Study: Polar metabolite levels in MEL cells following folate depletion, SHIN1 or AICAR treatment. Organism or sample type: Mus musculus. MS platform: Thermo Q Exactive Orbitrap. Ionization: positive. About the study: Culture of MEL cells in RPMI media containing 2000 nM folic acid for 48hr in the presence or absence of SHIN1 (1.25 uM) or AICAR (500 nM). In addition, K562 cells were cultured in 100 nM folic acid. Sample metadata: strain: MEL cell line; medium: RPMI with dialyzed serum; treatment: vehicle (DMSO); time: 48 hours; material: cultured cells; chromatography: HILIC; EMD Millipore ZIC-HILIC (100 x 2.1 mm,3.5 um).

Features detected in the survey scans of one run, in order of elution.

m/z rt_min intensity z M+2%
244.101 3.13 2.8e5 - -
113.023 3.13 2.6e5 - -
393.115 3.13 2.4e5 - -
414.119 3.13 2.4e5 - -
265.103 3.14 4.5e5 - -
134.045 3.15 2.0e6 - -
245.113 3.15 1.8e6 - -
187.108 3.15 1.7e6 - -
264.072 3.15 9.6e5 - -
239.175 3.15 8.0e5 - -
368.119 3.15 7.5e5 - -
192.077 3.15 7.0e5 - -
334.125 3.15 6.9e5 1 -
426.125 3.15 6.2e5 - -
167.093 3.15 6.1e5 - -
241.082 3.15 5.5e5 - -
235.081 3.15 5.5e5 - -
350.109 3.15 4.0e5 - -
335.109 3.15 3.7e5 - -
297.108 3.15 3.6e5 - -
286.091 3.15 3.6e5 - -
129.066 3.15 3.4e5 - -
324.129 3.15 3.3e5 - -
339.345 3.15 3.2e5 - -
226.180 3.15 3.0e5 - -
376.135 3.15 3.0e5 - -
263.088 3.15 2.7e5 - -
287.040 3.15 2.5e5 - -
744.554 3.15 2.5e5 - -
200.056 3.18 1.5e6 - -
130.050 3.18 1.5e6 - -
299.087 3.18 1.3e6 1 -
200.071 3.18 1.1e6 - -
144.982 3.18 9.7e5 - -
140.082 3.18 8.9e5 - -
97.040 3.18 7.4e5 - -
97.076 3.18 7.2e5 - -
226.155 3.18 4.8e5 - -
196.108 3.18 4.7e5 - -
302.135 3.18 4.7e5 - -
